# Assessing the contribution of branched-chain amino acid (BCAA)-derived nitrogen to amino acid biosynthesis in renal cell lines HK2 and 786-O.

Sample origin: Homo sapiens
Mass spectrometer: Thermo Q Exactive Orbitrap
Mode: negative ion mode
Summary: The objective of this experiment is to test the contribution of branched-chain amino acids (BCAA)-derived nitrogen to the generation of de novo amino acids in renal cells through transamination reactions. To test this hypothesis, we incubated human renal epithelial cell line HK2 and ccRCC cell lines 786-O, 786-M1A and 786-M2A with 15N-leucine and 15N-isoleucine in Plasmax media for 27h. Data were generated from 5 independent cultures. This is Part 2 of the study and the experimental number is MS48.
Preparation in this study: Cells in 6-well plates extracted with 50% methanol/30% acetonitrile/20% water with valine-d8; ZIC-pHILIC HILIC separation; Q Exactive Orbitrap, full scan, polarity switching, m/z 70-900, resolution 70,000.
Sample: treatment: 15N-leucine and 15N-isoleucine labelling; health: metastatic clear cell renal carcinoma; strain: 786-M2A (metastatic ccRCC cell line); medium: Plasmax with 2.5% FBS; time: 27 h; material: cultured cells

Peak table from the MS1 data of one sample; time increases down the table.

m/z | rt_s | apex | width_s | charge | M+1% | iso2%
88.032 | 565 | 6.6e4 | 13 | - | - | -
199.097 | 565 | 5.7e4 | 17 | - | - | -
217.057 | 565 | 5.4e4 | 6 | - | - | -
90.971 | 566 | 5.9e5 | 37 | - | - | -
310.125 | 566 | 4.8e5 | 14 | 1 | 12 | -
189.076 | 566 | 1.5e5 | 84 | - | - | -
305.095 | 566 | 1.5e5 | 15 | - | - | -
281.150 | 566 | 1.3e5 | 201 | - | - | -
271.102 | 566 | 1.2e5 | 24 | - | - | -
163.061 | 566 | 1.1e5 | 191 | - | - | -
129.019 | 566 | 1.0e5 | 168 | - | - | -
96.985 | 566 | 9.3e4 | 86 | - | - | -
436.164 | 566 | 8.9e4 | 9 | - | - | -
143.915 | 566 | 8.2e4 | 16 | - | - | -
170.054 | 566 | 6.4e4 | 16 | - | - | -
155.070 | 566 | 5.9e4 | 26 | - | - | -
231.098 | 566 | 5.6e4 | 12 | - | - | -
328.027 | 567 | 6.8e5 | 29 | - | - | -
103.999 | 567 | 5.5e5 | 14 | - | - | -
96.977 | 567 | 3.8e5 | 44 | - | - | -
76.970 | 567 | 3.3e5 | 9 | - | - | -
171.066 | 567 | 2.2e5 | 159 | - | - | -
214.044 | 567 | 1.8e5 | 19 | - | - | -
304.027 | 567 | 1.7e5 | 15 | - | - | -
154.067 | 567 | 1.6e5 | 26 | - | - | -
215.039 | 567 | 8.9e4 | 24 | - | - | -
122.033 | 567 | 8.5e4 | 81 | - | - | -
330.023 | 567 | 5.7e4 | 28 | - | - | -
229.082 | 567 | 5.7e4 | 18 | - | - | -
96.969 | 569 | 4.4e5 | 7 | - | - | -
162.076 | 569 | 1.7e5 | 12 | - | - | -
297.046 | 569 | 1.6e5 | 202 | - | - | -
251.960 | 569 | 1.6e5 | 29 | - | - | -
466.166 | 569 | 1.3e5 | 29 | - | - | -
329.026 | 569 | 1.1e5 | 12 | - | - | -
131.059 | 569 | 1.1e5 | 11 | - | - | -
136.051 | 569 | 1.1e5 | 7 | - | - | -
341.149 | 569 | 1.1e5 | 20 | - | - | -
261.131 | 569 | 1.1e5 | 9 | - | - | -
394.145 | 569 | 1.0e5 | 11 | - | - | -
693.266 | 569 | 7.0e4 | 7 | - | - | -
235.121 | 569 | 6.8e4 | 7 | - | - | -
562.197 | 569 | 6.5e4 | 9 | - | - | -
173.081 | 569 | 5.9e4 | 10 | - | - | -
540.215 | 570 | 1.7e5 | 11 | - | - | -
409.146 | 570 | 1.1e5 | 15 | - | - | -
244.118 | 570 | 8.4e4 | 31 | - | - | -
109.052 | 570 | 7.0e4 | 19 | - | - | -
110.072 | 571 | 3.1e5 | 24 | - | - | -
147.029 | 571 | 3.1e5 | 74 | - | - | -
93.045 | 571 | 2.8e5 | 16 | - | - | -
159.066 | 571 | 1.5e5 | 132 | - | - | -
186.019 | 571 | 1.3e5 | 15 | - | - | -
262.144 | 571 | 1.2e5 | 91 | - | - | -
215.092 | 571 | 1.0e5 | 49 | - | - | -
105.055 | 571 | 6.0e4 | 10 | - | - | -
239.139 | 572 | 8.8e5 | 170 | - | - | -
125.900 | 572 | 7.4e5 | 74 | - | - | -
129.092 | 572 | 6.6e5 | 29 | - | - | -
102.056 | 572 | 4.0e5 | 20 | - | - | -
112.051 | 572 | 3.4e5 | 35 | - | - | -
309.131 | 572 | 2.7e5 | 21 | - | - | -
78.958 | 572 | 1.3e5 | 6 | - | - | -
471.146 | 572 | 1.0e5 | 16 | - | - | -
238.108 | 572 | 8.7e4 | 19 | - | - | -
143.556 | 572 | 8.7e4 | 10 | - | - | -
187.061 | 572 | 8.5e4 | 78 | - | - | -
318.036 | 572 | 8.3e4 | 21 | - | - | -
244.170 | 572 | 6.6e4 | 29 | - | - | -
103.003 | 572 | 6.2e4 | 53 | - | - | -
241.071 | 572 | 5.7e4 | 20 | - | - | -
289.116 | 574 | 5.3e5 | 16 | 1 | 15 | -
155.059 | 574 | 4.4e5 | 24 | 1 | 5 | -
114.056 | 574 | 3.7e5 | 146 | - | - | -
137.035 | 574 | 2.2e5 | 28 | - | - | -
125.001 | 574 | 2.2e5 | 15 | - | - | -
292.072 | 574 | 1.9e5 | 14 | - | - | -
299.100 | 574 | 1.2e5 | 16 | - | - | -
249.170 | 574 | 1.1e5 | 185 | - | - | -
666.248 | 574 | 7.7e4 | 9 | - | - | -
156.990 | 574 | 5.6e4 | 14 | - | - | -
302.100 | 575 | 8.4e5 | 17 | 1 | 10 | -
428.108 | 575 | 7.2e5 | 12 | 1 | 14 | -
169.098 | 575 | 7.0e5 | 30 | 1 | 11 | -
230.019 | 575 | 6.2e5 | 15 | 1 | 8 | -
242.079 | 575 | 6.2e5 | 15 | 1 | 8 | -
331.113 | 575 | 5.8e5 | 24 | 1 | 11 | -
340.077 | 575 | 3.8e5 | 20 | 1 | 13 | -
411.164 | 575 | 3.5e5 | 16 | 1 | 18 | -
316.116 | 575 | 3.1e5 | 17 | - | - | -
300.084 | 575 | 2.7e5 | 17 | - | - | -
181.027 | 575 | 2.7e5 | 16 | - | - | -
213.016 | 575 | 2.3e5 | 17 | - | - | -
221.182 | 575 | 2.1e5 | 608 | - | - | -
402.077 | 575 | 2.0e5 | 21 | - | - | -
324.057 | 575 | 1.9e5 | 17 | - | - | -
78.958 | 575 | 1.5e5 | 15 | - | - | -
258.038 | 575 | 1.5e5 | 15 | - | - | -
167.011 | 575 | 1.3e5 | 14 | - | - | -
253.958 | 575 | 1.1e5 | 29 | - | - | -
442.124 | 575 | 9.7e4 | 12 | - | - | -
79.526 | 575 | 8.6e4 | 16 | - | - | -
442.167 | 575 | 6.8e4 | 16 | - | - | -
359.072 | 575 | 6.6e4 | 11 | - | - | -
294.068 | 575 | 6.4e4 | 15 | - | - | -
193.991 | 575 | 5.3e4 | 15 | - | - | -
545.221 | 575 | 5.3e4 | 7 | - | - | -
176.043 | 576 | 4.3e5 | 35 | 1 | 10 | -
575.197 | 576 | 3.5e5 | 12 | 1 | 22 | -
513.197 | 576 | 3.4e5 | 12 | 1 | 27 | -
219.003 | 576 | 2.3e5 | 21 | - | - | -
644.267 | 576 | 2.2e5 | 14 | 1 | 29 | -
597.179 | 576 | 1.8e5 | 15 | - | - | -
303.095 | 576 | 1.2e5 | 12 | - | - | -
219.185 | 576 | 9.9e4 | 20 | - | - | -
295.102 | 576 | 9.5e4 | 25 | - | - | -
423.156 | 576 | 9.1e4 | 14 | - | - | -
310.101 | 576 | 6.1e4 | 17 | - | - | -
557.186 | 576 | 5.2e4 | 9 | - | - | -
121.029 | 577 | 8.8e5 | 16 | - | - | -
76.970 | 577 | 3.0e5 | 7 | - | - | -
381.109 | 577 | 2.2e5 | 21 | - | - | -
114.936 | 577 | 2.1e5 | 9 | - | - | -
170.998 | 577 | 1.9e5 | 6 | - | - | -
116.079 | 577 | 1.9e5 | 288 | - | - | -
282.091 | 577 | 1.8e5 | 17 | - | - | -
318.080 | 577 | 1.3e5 | 14 | - | - | -
149.097 | 577 | 1.2e5 | 199 | - | - | -
318.155 | 577 | 9.8e4 | 14 | - | - | -
110.024 | 577 | 9.2e4 | 192 | - | - | -
236.977 | 577 | 8.8e4 | 22 | - | - | -
171.029 | 577 | 7.1e4 | 10 | - | - | -
149.060 | 577 | 7.1e4 | 17 | - | - | -
352.082 | 577 | 6.6e4 | 15 | - | - | -
152.995 | 579 | 3.2e5 | 21 | - | - | -
135.081 | 579 | 1.7e5 | 197 | - | - | -
226.963 | 579 | 1.3e5 | 16 | - | - | -
228.064 | 579 | 1.2e5 | 14 | - | - | -
219.164 | 579 | 9.7e4 | 75 | - | - | -
187.097 | 579 | 6.7e4 | 44 | - | - | -
122.024 | 579 | 5.6e4 | 25 | - | - | -
216.087 | 579 | 5.3e4 | 6 | - | - | -
281.095 | 579 | 5.2e4 | 12 | - | - | -
171.138 | 580 | 5.5e5 | 623 | - | - | -
261.063 | 580 | 2.7e5 | 10 | - | - | -
360.069 | 580 | 2.6e5 | 17 | - | - | -
207.003 | 580 | 2.1e5 | 20 | - | - | -
240.143 | 580 | 1.2e5 | 145 | - | - | -
154.081 | 580 | 1.2e5 | 16 | - | - | -
154.044 | 580 | 9.4e4 | 9 | - | - | -
450.090 | 580 | 6.0e4 | 14 | - | - | -
598.182 | 580 | 5.7e4 | 11 | - | - | -
288.075 | 581 | 2.9e5 | 12 | - | - | -
193.035 | 581 | 2.0e5 | 29 | - | - | -
254.988 | 581 | 1.8e5 | 17 | - | - | -
365.114 | 581 | 1.6e5 | 10 | - | - | -
94.030 | 581 | 7.9e4 | 88 | - | - | -
681.161 | 581 | 7.0e4 | 15 | - | - | -
424.059 | 581 | 5.4e4 | 15 | - | - | -
285.063 | 582 | 4.7e5 | 12 | 1 | 8 | -
420.117 | 582 | 1.1e5 | 11 | - | - | -
214.970 | 582 | 9.3e4 | 19 | - | - | -
232.980 | 582 | 7.9e4 | 17 | - | - | -
406.004 | 582 | 7.2e4 | 14 | - | - | -
343.063 | 582 | 6.9e4 | 12 | - | - | -
110.008 | 582 | 5.3e4 | 10 | - | - | -
281.977 | 584 | 8.0e5 | 11 | - | - | -
90.971 | 584 | 7.1e5 | 19 | - | - | -
76.970 | 584 | 3.4e5 | 8 | - | - | -
255.008 | 584 | 8.2e4 | 12 | - | - | -
239.013 | 584 | 8.2e4 | 10 | - | - | -
283.973 | 584 | 8.1e4 | 11 | - | - | -
148.005 | 584 | 6.7e4 | 19 | - | - | -
276.970 | 584 | 6.2e4 | 21 | - | - | -
154.082 | 584 | 5.6e4 | 20 | - | - | -
282.976 | 585 | 8.2e4 | 11 | - | - | -
362.058 | 585 | 5.9e4 | 11 | - | - | -
221.118 | 586 | 2.0e5 | 207 | - | - | -
102.056 | 587 | 4.2e5 | 9 | - | - | -
239.039 | 587 | 3.7e5 | 35 | - | - | -
359.954 | 587 | 1.1e5 | 12 | - | - | -
172.142 | 587 | 7.1e4 | 46 | - | - | -
446.041 | 587 | 7.0e4 | 18 | - | - | -
149.060 | 587 | 6.4e4 | 43 | - | - | -
208.984 | 590 | 1.2e5 | 15 | - | - | -
197.957 | 590 | 5.5e4 | 8 | - | - | -
208.934 | 591 | 6.6e5 | 5 | - | - | -
76.970 | 591 | 3.2e5 | 26 | - | - | -
286.911 | 591 | 2.7e5 | 5 | - | - | -
215.032 | 591 | 2.6e5 | 5 | 1 | 18 | -
210.931 | 591 | 2.3e5 | 6 | - | - | -
136.863 | 591 | 1.8e5 | 5 | - | - | -
288.908 | 591 | 1.3e5 | 8 | - | - | -
530.023 | 591 | 5.2e4 | 6 | - | - | -
173.957 | 592 | 8.5e5 | 14 | - | - | -
116.928 | 592 | 7.1e5 | 10 | - | - | -
78.919 | 592 | 1.5e5 | 41 | - | - | -
330.861 | 592 | 5.6e4 | 14 | - | - | -
170.996 | 594 | 6.0e5 | 49 | - | - | -
103.999 | 594 | 4.8e5 | 13 | - | - | -
174.954 | 594 | 4.7e5 | 44 | - | - | -
107.934 | 594 | 3.5e5 | 83 | - | - | -
228.931 | 594 | 2.1e5 | 15 | - | - | -
140.919 | 594 | 1.2e5 | 40 | - | - | -
334.895 | 594 | 8.3e4 | 11 | - | - | -
206.949 | 594 | 7.8e4 | 14 | - | - | -
374.093 | 594 | 5.7e4 | 11 | - | - | -
144.975 | 595 | 3.6e5 | 191 | - | - | -
142.917 | 595 | 1.1e5 | 44 | - | - | -
219.166 | 595 | 8.5e4 | 39 | - | - | -
294.903 | 595 | 8.3e4 | 13 | - | - | -
394.146 | 595 | 6.0e4 | 15 | - | - | -
265.147 | 595 | 5.3e4 | 18 | - | - | -
258.920 | 595 | 5.3e4 | 25 | - | - | -
302.072 | 596 | 1.2e5 | 16 | - | - | -
276.063 | 596 | 5.3e4 | 10 | - | - | -
208.934 | 597 | 5.8e5 | 8 | - | - | -
146.965 | 597 | 4.0e5 | 13 | - | - | -
183.082 | 597 | 3.0e5 | 4 | - | - | -
210.931 | 597 | 2.3e5 | 8 | - | - | -
215.032 | 597 | 2.2e5 | 5 | - | - | -
275.053 | 597 | 1.6e5 | 8 | - | - | -
287.051 | 597 | 1.4e5 | 15 | - | - | -
145.053 | 597 | 8.2e4 | 14 | - | - | -
132.867 | 599 | 4.9e5 | 8 | - | - | -
136.863 | 599 | 1.4e5 | 8 | - | - | -
322.112 | 600 | 3.2e5 | 16 | - | - | -
325.124 | 600 | 1.4e5 | 18 | - | - | -
86.024 | 600 | 7.6e4 | 84 | - | - | -
145.043 | 600 | 7.5e4 | 6 | - | - | -
207.036 | 601 | 2.7e5 | 19 | - | - | -
145.055 | 601 | 2.1e5 | 6 | - | - | -
130.062 | 601 | 2.0e5 | 6 | - | - | -
239.076 | 601 | 1.3e5 | 16 | - | - | -
230.039 | 602 | 6.8e5 | 21 | - | - | -
102.056 | 602 | 3.8e5 | 10 | - | - | -
385.146 | 602 | 2.7e5 | 14 | 1 | 17 | -
114.019 | 602 | 2.4e5 | 6 | - | - | -
115.040 | 602 | 2.4e5 | 30 | - | - | -
403.555 | 602 | 1.7e5 | 19 | 2 | 72 | -
94.993 | 602 | 1.1e5 | 39 | - | - | -
292.058 | 602 | 9.8e4 | 15 | - | - | -
115.920 | 602 | 8.7e4 | 23 | - | - | -
463.040 | 602 | 6.8e4 | 14 | - | - | -
397.003 | 604 | 2.9e5 | 15 | 1 | 21 | 7
273.007 | 604 | 2.2e5 | 21 | - | - | -
320.026 | 604 | 2.1e5 | 15 | 1 | 19 | -
125.035 | 604 | 1.8e5 | 14 | - | - | -
229.043 | 604 | 1.7e5 | 20 | - | - | -
357.076 | 604 | 1.6e5 | 13 | - | - | -
335.094 | 604 | 1.4e5 | 13 | - | - | -
402.163 | 604 | 7.0e4 | 10 | - | - | -
300.131 | 604 | 6.0e4 | 11 | - | - | -
113.035 | 605 | 4.9e5 | 6 | - | - | -
291.130 | 605 | 2.3e5 | 10 | - | - | -
201.019 | 605 | 1.4e5 | 13 | - | - | -
321.023 | 605 | 1.4e5 | 14 | - | - | -
101.072 | 605 | 1.1e5 | 14 | - | - | -
481.163 | 605 | 6.8e4 | 10 | - | - | -
503.145 | 605 | 5.4e4 | 10 | - | - | -
103.999 | 606 | 4.8e5 | 18 | - | - | -
146.058 | 606 | 3.3e5 | 13 | - | - | -
171.847 | 606 | 1.1e5 | 25 | - | - | -
107.025 | 606 | 1.1e5 | 13 | - | - | -
207.829 | 606 | 1.1e5 | 53 | - | - | -
397.068 | 606 | 9.0e4 | 13 | - | - | -
109.040 | 606 | 5.6e4 | 19 | - | - | -
198.864 | 606 | 5.6e4 | 23 | - | - | -
105.936 | 607 | 7.2e5 | 54 | - | - | -
299.096 | 607 | 6.9e5 | 13 | 1 | 7 | -
305.011 | 607 | 3.6e5 | 13 | - | - | -
114.019 | 607 | 3.4e5 | 5 | - | - | -
194.868 | 607 | 2.6e5 | 33 | - | - | -
203.834 | 607 | 2.4e5 | 97 | - | - | -
196.866 | 607 | 2.4e5 | 39 | - | - | -
378.993 | 607 | 7.1e4 | 16 | - | - | -
382.988 | 607 | 6.9e4 | 13 | - | - | -
132.043 | 609 | 4.5e5 | 15 | - | - | -
102.056 | 609 | 4.2e5 | 11 | - | - | -
153.028 | 609 | 1.5e5 | 16 | - | - | -
285.081 | 609 | 9.7e4 | 11 | - | - | -
343.061 | 609 | 5.3e4 | 11 | - | - | -
116.928 | 610 | 7.2e5 | 9 | - | - | -
313.000 | 610 | 1.4e5 | 23 | - | - | -
145.050 | 610 | 8.3e4 | 25 | - | - | -
114.032 | 610 | 5.4e4 | 14 | - | - | -
107.934 | 611 | 3.9e5 | 11 | - | - | -
114.019 | 611 | 3.1e5 | 9 | - | - | -
168.042 | 611 | 1.9e5 | 24 | - | - | -
378.972 | 611 | 9.6e4 | 24 | - | - | -
95.025 | 611 | 7.0e4 | 23 | - | - | -
372.954 | 611 | 5.4e4 | 15 | - | - | -
129.092 | 613 | 6.3e5 | 73 | - | - | -
96.977 | 613 | 3.1e5 | 23 | - | - | -
216.023 | 613 | 1.8e5 | 18 | - | - | -
219.186 | 613 | 9.8e4 | 44 | - | - | -
306.983 | 613 | 6.1e4 | 20 | - | - | -
418.964 | 613 | 5.7e4 | 14 | - | - | -
174.961 | 614 | 1.2e5 | 21 | - | - | -
94.993 | 614 | 1.0e5 | 9 | - | - | -
205.832 | 615 | 2.7e5 | 108 | - | - | -
330.861 | 615 | 6.8e4 | 16 | - | - | -
222.764 | 615 | 6.7e4 | 21 | - | - | -
341.108 | 615 | 5.8e4 | 14 | - | - | -
114.901 | 615 | 5.5e4 | 35 | - | - | -
314.930 | 615 | 5.5e4 | 20 | - | - | -
233.923 | 616 | 2.4e5 | 39 | - | - | -
156.943 | 616 | 1.9e5 | 46 | - | - | -
80.917 | 616 | 1.9e5 | 40 | - | - | -
249.054 | 616 | 1.1e5 | 15 | - | - | -
262.907 | 616 | 6.7e4 | 14 | - | - | -
76.970 | 618 | 3.0e5 | 26 | - | - | -
228.931 | 618 | 2.6e5 | 15 | - | - | -
188.939 | 618 | 1.5e5 | 15 | - | - | -
334.895 | 618 | 1.4e5 | 10 | - | - | -
222.914 | 618 | 1.0e5 | 16 | - | - | -
140.978 | 618 | 7.7e4 | 43 | - | - | -
400.867 | 618 | 7.5e4 | 11 | - | - | -
328.878 | 618 | 7.1e4 | 10 | - | - | -
206.949 | 618 | 6.9e4 | 13 | - | - | -
134.865 | 619 | 8.7e5 | 5 | - | - | -
146.965 | 619 | 7.6e5 | 9 | - | - | -
183.082 | 619 | 6.0e5 | 5 | - | - | -
272.883 | 619 | 5.4e5 | 18 | - | - | -
98.967 | 619 | 5.3e5 | 5 | - | - | -
210.931 | 619 | 4.7e5 | 5 | - | - | -
286.911 | 619 | 4.2e5 | 5 | - | - | -
287.051 | 619 | 3.6e5 | 9 | - | - | -
136.863 | 619 | 3.6e5 | 5 | - | - | -
195.905 | 619 | 3.4e5 | 41 | - | - | -
130.062 | 619 | 2.6e5 | 15 | - | - | -
80.012 | 619 | 2.5e5 | 183 | - | - | -
288.908 | 619 | 2.1e5 | 5 | - | - | -
184.967 | 619 | 1.9e5 | 46 | - | - | -
122.967 | 619 | 1.5e5 | 48 | - | - | -
176.817 | 619 | 1.5e5 | 40 | - | - | -
209.934 | 619 | 1.5e5 | 6 | - | - | -
208.984 | 619 | 1.5e5 | 6 | - | - | -
166.957 | 619 | 1.4e5 | 41 | - | - | -
117.928 | 619 | 1.3e5 | 19 | - | - | -
180.812 | 619 | 1.1e5 | 25 | - | - | -
294.903 | 619 | 1.1e5 | 11 | - | - | -
192.911 | 619 | 1.1e5 | 41 | - | - | -
196.902 | 619 | 1.1e5 | 19 | - | - | -
275.053 | 619 | 9.2e4 | 8 | - | - | -
273.882 | 619 | 8.6e4 | 39 | - | - | -
350.860 | 619 | 7.2e4 | 13 | - | - | -
181.071 | 619 | 7.1e4 | 10 | - | - | -
94.983 | 619 | 5.8e4 | 10 | - | - | -
274.880 | 619 | 5.6e4 | 14 | - | - | -
162.960 | 620 | 2.5e5 | 16 | - | - | -
104.035 | 620 | 1.8e5 | 4 | - | - | -
173.957 | 621 | 7.5e5 | 30 | - | - | -
310.901 | 621 | 2.6e5 | 19 | - | - | -
254.881 | 621 | 1.7e5 | 23 | - | - | -
234.921 | 621 | 1.5e5 | 21 | - | - | -
292.891 | 621 | 1.3e5 | 20 | - | - | -
332.858 | 621 | 7.6e4 | 16 | - | - | -
313.930 | 623 | 3.1e5 | 21 | - | - | -
147.029 | 623 | 2.9e5 | 16 | - | - | -
664.116 | 623 | 2.6e5 | 11 | 1 | 45 | -
252.883 | 623 | 1.6e5 | 25 | - | - | -
155.946 | 623 | 1.5e5 | 45 | - | - | -
412.988 | 623 | 8.0e4 | 6 | - | - | -
391.907 | 623 | 7.7e4 | 5 | - | - | -
456.004 | 623 | 6.9e4 | 5 | - | - | -
111.045 | 623 | 6.2e4 | 8 | - | - | -
370.868 | 623 | 5.9e4 | 14 | - | - | -
99.045 | 624 | 5.0e5 | 12 | 1 | 8 | -
235.953 | 624 | 4.2e5 | 41 | - | - | -
278.000 | 624 | 3.6e5 | 5 | - | - | -
350.040 | 624 | 3.1e5 | 10 | - | - | -
372.021 | 624 | 1.8e5 | 6 | - | - | -
129.032 | 624 | 1.7e5 | 5 | - | - | -
335.010 | 624 | 1.4e5 | 6 | - | - | -
321.130 | 624 | 5.5e4 | 7 | - | - | -
411.089 | 625 | 1.6e5 | 8 | - | - | -
244.119 | 625 | 1.2e5 | 9 | - | - | -
351.036 | 625 | 7.8e4 | 9 | - | - | -
96.960 | 625 | 6.9e4 | 46 | - | - | -
192.033 | 625 | 5.7e4 | 6 | - | - | -
76.521 | 626 | 3.1e5 | 5 | - | - | -
366.989 | 626 | 1.5e5 | 11 | - | - | -
242.103 | 626 | 1.2e5 | 107 | - | - | -
184.061 | 626 | 1.0e5 | 14 | - | - | -
175.061 | 626 | 9.9e4 | 13 | - | - | -
347.052 | 626 | 9.4e4 | 5 | - | - | -
174.077 | 626 | 9.0e4 | 4 | - | - | -
135.540 | 626 | 8.4e4 | 6 | - | - | -
173.045 | 626 | 8.1e4 | 15 | - | - | -
198.864 | 626 | 8.1e4 | 10 | - | - | -
673.089 | 626 | 7.7e4 | 5 | - | - | -
166.022 | 626 | 7.1e4 | 24 | - | - | -
306.145 | 626 | 6.6e4 | 10 | - | - | -
219.063 | 628 | 1.0e6 | 7 | 1 | 11 | -
344.023 | 628 | 2.3e5 | 11 | - | - | -
140.071 | 628 | 1.8e5 | 7 | - | - | -
679.104 | 628 | 1.6e5 | 18 | 1 | 65 | -
330.053 | 628 | 1.4e5 | 14 | - | - | -
175.024 | 628 | 1.3e5 | 10 | - | - | -
